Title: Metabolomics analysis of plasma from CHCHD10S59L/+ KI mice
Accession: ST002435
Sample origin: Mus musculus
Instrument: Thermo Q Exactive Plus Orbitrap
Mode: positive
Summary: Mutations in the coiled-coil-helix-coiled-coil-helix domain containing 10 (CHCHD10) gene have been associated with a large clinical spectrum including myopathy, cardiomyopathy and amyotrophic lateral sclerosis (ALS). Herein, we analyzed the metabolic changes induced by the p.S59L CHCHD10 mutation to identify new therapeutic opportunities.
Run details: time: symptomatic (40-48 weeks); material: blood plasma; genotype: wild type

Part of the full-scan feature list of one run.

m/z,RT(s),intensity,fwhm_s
233.118,69,4.4e5,4
642.532,69,4.1e5,3
715.532,69,3.8e5,5
779.602,69,3.7e5,3
327.217,69,2.8e5,3
556.438,69,2.7e5,1
639.343,69,2.7e5,2
659.542,69,2.4e5,3
199.149,69,2.3e5,3
544.365,69,1.2e6,3
721.575,69,6.2e5,4
488.326,69,5.6e5,2
313.275,69,4.2e5,5
337.275,69,2.7e5,3
772.606,69,2.4e5,2
385.348,69,1.7e6,6
380.338,69,1.4e6,3
165.091,69,1.2e6,6
419.317,69,1.2e6,3
353.233,69,1.0e6,6
513.286,69,7.3e5,3
531.408,69,6.7e5,2
363.181,69,6.4e5,4
395.244,69,6.2e5,4
371.102,69,6.2e5,3
598.485,69,5.8e5,3
365.321,69,5.3e5,5
461.400,69,5.3e5,3
749.537,69,5.2e5,3
661.558,69,5.2e5,4
408.369,69,5.2e5,3
345.170,69,4.2e5,4
551.412,69,4.0e5,2
305.176,69,3.5e5,3
371.186,69,3.4e5,4
189.091,69,3.3e5,5
275.165,69,3.2e5,5
798.554,69,2.9e5,3
802.585,69,2.5e5,3
460.295,69,1.4e6,3
484.307,69,1.4e6,3
391.285,69,1.1e6,3
129.070,69,1.0e6,10
530.314,69,1.0e6,3
177.091,69,6.0e5,7
369.229,69,5.9e5,5
381.192,69,5.7e5,4
735.555,69,5.5e5,4
614.480,69,4.5e5,3
670.505,69,4.3e5,3
223.064,69,3.2e5,3
120.089,69,2.8e5,2
794.592,69,2.7e5,3
403.234,69,2.5e5,2
185.097,69,2.3e5,4
363.312,70,9.2e5,3
435.396,70,9.1e5,4
379.249,70,9.0e5,5
172.116,70,6.4e5,3
516.406,70,3.2e5,2
128.062,70,6.9e5,7
386.351,70,6.5e5,5
159.081,70,3.9e5,6
227.128,70,2.8e5,5
808.574,70,2.5e5,3
115.055,70,1.3e6,12
446.373,70,8.5e5,4
694.579,70,8.0e5,3
500.302,70,7.1e5,3
463.379,70,6.7e5,3
301.181,70,6.0e5,3
207.123,70,5.9e5,3
201.164,70,5.8e5,7
317.176,70,5.3e5,4
205.086,70,3.9e5,5
405.192,70,3.0e5,2
468.284,71,1.6e6,4
169.086,71,1.5e6,3
104.063,71,1.1e6,3
574.448,71,9.7e5,2
249.113,71,6.8e5,4
199.112,71,5.8e5,3
141.070,71,5.1e5,6
400.330,71,5.1e5,2
201.128,71,4.9e5,5
395.223,71,4.2e5,3
207.102,71,3.4e5,5
326.233,71,1.4e6,3
103.055,71,1.2e6,3
163.076,71,1.1e6,3
280.236,71,1.1e6,3
452.395,71,1.0e6,2
343.228,71,8.7e5,2
187.097,71,8.4e5,3
234.149,71,6.6e5,2
440.230,71,6.4e5,3
85.029,71,6.3e5,4
161.096,71,6.1e5,7
217.159,71,5.6e5,7
81.034,71,5.3e5,6
187.149,71,5.1e5,6
219.138,71,5.0e5,5
368.390,71,1.8e6,3
424.365,71,1.8e6,3
516.334,71,1.7e6,3
478.463,71,1.4e6,3
327.232,71,1.2e6,2
450.431,71,7.5e5,2
111.045,71,7.3e5,3
139.076,71,6.7e5,3
543.346,71,6.6e5,3
251.238,71,5.5e5,2
464.448,71,5.3e5,2
69.070,71,4.9e5,3
354.265,71,4.9e5,1
485.010,71,4.7e5,2
286.166,71,4.6e5,2
323.259,71,4.3e5,2
484.279,71,1.4e6,5
399.327,71,1.4e6,4
340.264,71,1.2e6,3
221.118,71,1.2e6,3
336.190,71,1.1e6,3
333.171,71,1.1e6,3
211.133,71,9.4e5,3
251.201,71,9.1e5,5
247.134,71,7.4e5,4
129.091,71,7.2e5,4
281.191,71,6.6e5,3
321.207,71,6.5e5,3
99.045,71,6.4e5,5
308.223,71,6.1e5,3
137.060,71,5.7e5,3
305.249,71,5.4e5,3
381.317,71,5.2e5,5
255.175,71,4.9e5,3
116.053,72,1.8e6,3
413.245,72,1.6e6,3
675.679,72,1.3e6,2
624.500,72,1.2e6,2
219.175,72,1.1e6,9
341.212,72,1.0e6,3
235.170,72,8.9e5,6
187.112,72,8.5e5,6
431.382,72,8.1e5,4
325.217,72,7.0e5,3
289.217,72,5.8e5,2
265.217,72,5.5e5,3
233.154,72,5.2e5,6
249.222,72,5.1e5,2
249.185,72,4.8e5,3
254.212,72,1.8e6,3
242.176,72,1.6e6,3
207.138,72,1.5e6,3
174.136,72,1.4e6,3
69.070,72,1.2e6,4
206.154,72,1.0e6,2
269.212,72,9.0e5,3
321.243,72,8.7e5,3
516.297,72,8.3e5,3
464.302,72,7.6e5,2
151.076,72,7.2e5,6
272.223,72,6.9e5,2
203.107,72,6.6e5,5
259.170,72,6.3e5,3
398.364,72,5.9e5,1
350.233,72,5.6e5,2
273.186,72,4.6e5,5
143.107,72,4.0e5,4
169.101,72,3.9e5,7
359.222,72,1.7e6,2
67.055,72,1.7e6,2
523.247,72,1.5e6,3
227.165,72,1.2e6,3
250.144,72,1.0e6,3
85.065,72,9.6e5,6
447.275,72,9.2e5,3
326.342,72,8.8e5,2
197.154,72,7.0e5,2
259.206,72,5.6e5,3
92.058,72,5.2e5,3
313.238,72,5.1e5,3
408.385,72,1.5e6,4
309.207,72,1.4e6,7
83.086,72,1.2e6,2
422.364,72,9.3e5,3
59.037,72,7.2e5,2
179.107,72,7.1e5,2
325.202,72,6.4e5,2
224.165,73,1.4e6,3
369.183,73,1.3e6,2
392.244,73,1.3e6,3
245.175,73,1.2e6,3
299.201,73,1.2e6,4
520.510,73,1.1e6,2
366.229,73,1.1e6,3
180.175,73,8.7e5,2
425.383,73,8.4e5,3
394.369,73,6.8e5,1
88.022,73,4.7e5,3
